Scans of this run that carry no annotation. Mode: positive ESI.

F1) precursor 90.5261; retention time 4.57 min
79.019 0.44
81.936 0.12
85.023 0.33
87.005 0.11
88.024 1.00
89.024 0.15

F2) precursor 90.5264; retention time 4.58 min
74.976 0.04
79.019 0.29
85.024 0.07
87.005 0.22
87.068 0.05
88.024 1.00

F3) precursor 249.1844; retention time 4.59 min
80.949 0.08
95.085 0.16
128.984 0.11
135.070 0.11
142.056 0.11
146.997 0.13
163.076 0.08
168.934 0.10
175.995 0.12
177.092 0.10
183.043 0.08
190.865 0.12
191.103 0.10
195.148 0.10
196.832 0.13
199.068 0.15
215.018 0.08
227.057 0.12
243.862 0.11
249.182 1.00

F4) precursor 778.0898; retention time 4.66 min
149.949 0.15
152.012 0.11
165.943 0.23
173.122 0.10
181.970 0.12
207.059 0.13
228.931 0.11
229.918 0.12
247.072 0.11
255.926 0.13
257.071 0.15
266.804 0.11
284.861 0.13
291.011 0.10
311.883 0.14
317.937 0.23
327.982 0.22
335.216 0.12
347.957 0.10
368.891 0.10
373.064 0.10
393.016 0.11
432.876 0.12
447.872 0.11
448.139 0.17
472.082 0.11
502.387 0.13
561.970 0.18
577.781 0.12
631.118 0.11
686.964 0.11
688.297 0.10
693.995 1.00
694.987 0.28
698.232 0.11
726.998 0.12

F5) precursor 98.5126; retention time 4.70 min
76.020 0.08
78.000 0.22
79.021 0.18
87.005 1.00
88.003 0.08
88.023 0.16
96.010 0.88
97.010 0.09

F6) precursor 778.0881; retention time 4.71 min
130.891 0.07
172.946 0.07
175.973 0.08
181.015 0.08
185.950 0.08
204.928 0.07
236.960 0.07
241.948 0.07
243.946 0.18
245.939 0.09
246.921 0.07
252.975 0.10
265.016 0.08
299.945 0.08
316.969 0.14
326.899 0.10
335.194 0.08
385.201 0.10
404.114 0.10
426.879 0.11
452.080 0.11
489.187 0.09
494.472 0.10
504.997 0.08
519.975 0.11
526.879 0.07
541.966 0.07
617.036 0.11
621.132 0.07
647.986 0.08
668.042 0.07
675.074 0.07
679.053 0.09
693.991 1.00
736.044 0.21
774.783 0.09

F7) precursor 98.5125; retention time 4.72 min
78.000 0.15
79.017 0.08
80.975 0.13
87.004 0.68
88.026 0.20
89.027 0.09
94.028 0.08
95.016 0.13
96.010 1.00
97.009 0.23

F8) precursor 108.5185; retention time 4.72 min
77.998 0.21
79.052 0.09
86.007 0.25
87.005 1.00
87.035 0.11
89.012 0.15
94.963 0.08
96.011 0.47
96.030 0.20
97.029 0.10
97.934 0.10
97.993 0.11
99.044 0.08
99.110 0.13
99.947 0.07
105.016 0.27

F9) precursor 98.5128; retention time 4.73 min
77.999 0.10
79.016 0.15
85.024 0.09
87.004 0.43
88.006 0.16
88.023 0.45
90.993 0.09
96.010 1.00
97.010 0.12

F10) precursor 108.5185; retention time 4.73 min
77.001 0.13
77.999 0.09
81.066 0.11
83.059 0.10
86.005 0.15
87.005 1.00
90.902 0.23
94.016 0.14
95.970 0.08
96.010 0.75

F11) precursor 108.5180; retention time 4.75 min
77.999 0.31
85.008 0.12
85.022 0.09
86.007 0.11
87.003 1.00
88.006 0.09
88.026 0.08
90.903 0.17
92.053 0.08
96.010 0.97
97.001 0.08
97.984 0.07
105.014 0.15
105.038 0.10

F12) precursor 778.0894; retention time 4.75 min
80.944 0.09
132.014 0.15
136.920 0.20
187.102 0.09
220.021 0.08
224.918 0.10
263.957 0.15
268.159 0.12
281.011 0.09
287.084 0.10
301.847 0.14
309.873 0.12
315.945 0.12
320.877 0.11
326.944 0.10
338.129 0.13
338.891 0.11
359.232 0.14
449.961 0.11
456.334 0.12
468.765 0.15
475.026 0.09
493.954 0.11
518.949 0.11
526.908 0.18
526.988 0.10
561.978 0.31
595.256 0.11
626.232 0.10
686.018 0.14
693.990 1.00
695.000 0.19
696.008 0.11
736.036 0.39
754.984 0.08
774.795 0.22

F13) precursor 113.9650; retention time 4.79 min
90.950 0.51
94.902 0.16
97.067 0.25
98.007 0.20
100.014 0.38
108.012 0.26
108.965 0.24
110.976 0.32
113.962 1.00

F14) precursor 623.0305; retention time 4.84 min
162.968 0.19
167.939 0.38
185.949 0.22
188.007 0.17
210.969 0.16
212.909 0.17
212.975 0.17
224.925 0.23
226.916 0.18
227.928 0.27
227.965 0.16
228.914 0.31
229.925 0.14
241.949 0.18
243.942 0.34
244.927 0.35
245.943 0.40
247.932 0.52
248.918 0.21
248.983 0.18
252.926 0.16
254.931 0.19
263.937 0.18
280.861 0.16
287.953 0.21
289.943 0.38
310.015 0.14
333.953 0.25
351.966 0.92
353.963 0.16
393.972 0.26
440.919 0.14
455.989 0.24
477.990 0.24
540.005 0.30
623.031 1.00

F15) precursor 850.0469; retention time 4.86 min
227.932 0.10
228.910 0.05
245.941 0.05
246.921 0.08
675.980 0.09
808.000 1.00
809.006 0.20
850.053 0.12

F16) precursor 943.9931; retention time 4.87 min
80.947 0.08
129.106 0.12
145.054 0.05
170.093 0.08
180.932 0.06
236.973 0.08
262.022 0.08
275.148 0.05
283.976 0.09
314.965 0.07
320.903 0.08
338.711 0.07
352.756 0.06
360.771 0.08
383.268 0.09
386.980 0.10
393.197 0.21
469.885 0.07
479.789 0.08
480.351 0.10
485.047 0.06
488.791 0.09
516.787 0.09
538.361 0.10
565.339 0.09
572.835 0.06
577.150 0.08
590.871 0.08
656.663 0.05
758.137 0.08
770.948 0.05
788.374 0.06
813.758 0.06
869.925 0.06
907.314 0.07
943.994 1.00

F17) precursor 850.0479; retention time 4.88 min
175.991 0.07
248.920 0.04
675.981 0.09
808.001 1.00
808.998 0.19
810.008 0.04
850.048 0.11

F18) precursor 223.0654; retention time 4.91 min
78.009 0.21
90.947 0.13
96.997 0.21
113.967 0.17
114.046 0.12
115.959 0.15
133.013 0.22
138.972 0.18
139.053 0.21
157.063 0.27
159.098 0.23
161.005 0.39
162.046 0.28
162.969 0.30
179.102 0.11
187.027 0.25
190.944 0.23
191.003 0.21
194.993 0.19
196.032 0.21
197.133 0.50
208.975 0.12
209.018 0.81
210.993 0.28
219.042 0.31
223.068 1.00

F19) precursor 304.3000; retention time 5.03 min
91.057 0.25
96.042 0.15
96.937 0.08
127.017 0.13
148.863 0.08
149.943 0.08
153.005 0.17
170.982 0.11
195.955 0.13
199.027 0.05
209.115 0.07
209.181 0.07
212.241 0.10
213.058 0.08
213.241 0.14
233.046 0.08
264.912 0.11
284.298 0.13
287.027 0.09
304.304 1.00

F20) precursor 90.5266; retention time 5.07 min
85.024 0.09
87.006 0.21
88.024 1.00

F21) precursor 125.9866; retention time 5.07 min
84.939 0.13
84.960 1.00
92.011 0.12
95.026 0.17
101.032 0.06
103.005 0.22
116.972 0.37
118.969 0.11
124.035 0.18

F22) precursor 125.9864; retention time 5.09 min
84.959 1.00
92.011 0.07
92.059 0.09
95.028 0.09
101.994 0.06
102.967 0.07
103.026 0.08
105.038 0.08
108.050 0.12
109.101 0.06
120.981 0.07

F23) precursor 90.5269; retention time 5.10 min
76.018 0.31
79.021 0.15
88.023 1.00
88.958 0.06

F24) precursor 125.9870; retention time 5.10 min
79.053 0.11
84.960 1.00
85.036 0.14
86.941 0.15
86.965 0.16
87.006 0.05
88.023 0.17
121.094 0.04
121.108 0.05
124.011 0.18
124.093 0.17

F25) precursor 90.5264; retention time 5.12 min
79.019 0.18
83.880 0.12
85.025 0.10
86.988 0.06
87.004 0.16
88.003 0.10
88.024 1.00

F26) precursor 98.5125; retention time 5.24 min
77.998 0.10
78.998 0.24
79.020 0.48
83.074 0.10
86.008 0.11
87.005 0.79
88.003 0.19
88.024 0.26
94.029 0.09
95.011 0.18
96.010 1.00
97.010 0.25

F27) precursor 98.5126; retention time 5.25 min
78.000 0.21
79.021 0.16
80.966 0.09
87.005 0.91
88.005 1.00
88.023 0.31
89.112 0.13
91.864 0.07
95.011 0.22
96.010 0.76
97.011 0.49

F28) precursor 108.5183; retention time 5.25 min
77.997 0.25
82.998 0.13
86.006 0.20
86.878 0.05
86.984 0.05
87.004 0.68
87.064 0.09
87.103 0.05
90.902 0.09
95.015 0.13
96.010 1.00
97.010 0.11
97.932 0.10
98.018 0.11
105.016 0.25

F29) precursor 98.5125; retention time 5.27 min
76.018 0.12
78.000 0.08
79.000 0.06
79.018 0.11
80.973 0.05
83.936 0.06
87.004 1.00
87.120 0.07
88.005 0.32
88.023 0.27
93.002 0.06
94.031 0.14
94.943 0.05
96.011 0.36
97.010 0.62

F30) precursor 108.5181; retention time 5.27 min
78.002 0.14
81.066 0.08
86.007 0.06
87.004 1.00
96.007 0.17
96.032 0.10
104.038 0.10

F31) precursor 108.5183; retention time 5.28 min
78.001 0.06
78.978 0.04
81.936 0.05
83.868 0.04
87.005 0.63
95.012 0.09
96.010 1.00
97.010 0.06
97.029 0.05
105.014 0.16
106.023 0.05

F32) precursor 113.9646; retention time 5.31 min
81.014 0.26
90.019 0.12
91.000 0.10
100.007 0.11
103.948 0.06
108.013 0.33
108.958 0.13
110.016 0.10
113.964 1.00

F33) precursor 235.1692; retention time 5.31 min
85.963 0.09
103.054 0.15
110.042 0.11
114.953 0.10
134.894 0.06
134.993 0.06
135.086 0.11
137.012 0.09
150.970 0.10
153.930 0.07
159.165 0.06
160.031 0.10
163.010 0.09
166.953 0.12
173.014 0.07
179.108 0.15
193.017 0.11
193.085 0.10
194.935 0.15
197.018 0.10
198.097 0.13
201.942 0.11
212.019 0.05
217.144 0.11
233.047 0.11
235.173 1.00

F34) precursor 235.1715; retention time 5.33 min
95.066 0.14
113.062 0.06
114.965 0.05
123.044 0.08
124.040 0.06
125.036 0.14
125.966 0.10
132.891 0.11
140.879 0.09
159.020 0.10
170.942 0.12
175.076 0.13
179.112 0.19
191.039 0.11
192.951 0.07
231.093 0.15
235.171 1.00

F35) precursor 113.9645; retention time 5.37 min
80.995 0.18
88.004 0.15
90.000 0.17
90.018 0.15
90.947 0.66
90.998 0.17
91.021 0.16
91.083 0.13
93.007 0.15
98.006 0.18
98.894 0.09
99.005 0.26
99.025 0.15
100.006 0.21
100.942 0.15
103.008 0.26
107.017 0.15
108.958 0.26
110.957 0.14
113.965 1.00

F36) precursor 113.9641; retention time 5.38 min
76.930 0.11
77.922 0.13
86.021 0.18
88.937 0.09
90.017 0.16
90.949 0.08
91.949 0.08
97.007 0.11
99.007 0.32
100.881 0.11
102.014 0.12
104.033 0.12
108.018 0.17
108.959 0.11
113.965 1.00

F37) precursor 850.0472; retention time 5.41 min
149.950 0.04
232.924 0.04
245.938 0.08
359.943 0.04
675.976 0.11
808.003 1.00
809.008 0.19
850.056 0.07

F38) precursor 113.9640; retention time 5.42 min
90.001 0.24
90.951 0.28
92.002 0.14
98.119 0.04
108.958 0.13
111.014 0.14
113.965 1.00

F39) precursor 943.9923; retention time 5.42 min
150.894 0.12
211.089 0.10
235.038 0.07
290.792 0.07
301.026 0.10
303.115 0.09
328.955 0.07
393.663 0.07
412.838 0.07
420.142 0.11
430.960 0.07
442.861 0.09
485.818 0.08
492.314 0.07
524.153 0.14
530.513 0.12
535.188 0.12
537.870 0.10
609.839 0.13
619.220 0.09
631.270 0.08
690.111 0.11
740.904 0.13
746.920 0.08
764.719 0.07
775.482 0.12
790.006 0.08
816.590 0.07
824.719 0.08
836.013 0.07
867.023 0.08
869.102 0.08
872.838 0.08
875.991 0.07
889.619 0.07
943.986 1.00

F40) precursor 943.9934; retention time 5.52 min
112.991 0.15
157.100 0.13
159.199 0.08
182.136 0.19
201.869 0.14
222.905 0.09
232.922 0.10
237.889 0.12
293.108 0.11
322.871 0.09
369.070 0.14
386.289 0.11
415.910 0.10
427.116 0.16
453.732 0.18
453.903 0.11
457.208 0.20
464.924 0.09
485.985 0.08
504.876 0.08
507.024 0.12
535.145 0.11
540.229 0.09
547.806 0.11
626.910 0.09
656.737 0.10
713.826 0.09
729.186 0.08
773.496 0.14
826.923 0.11
860.384 0.09
878.952 0.12
902.995 0.09
908.535 0.13
931.048 0.09
943.992 1.00

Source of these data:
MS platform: maXis
Sample: run type: blank
Project: CMI - UVA Fecal Metabolomics 10.11.2018
MassIVE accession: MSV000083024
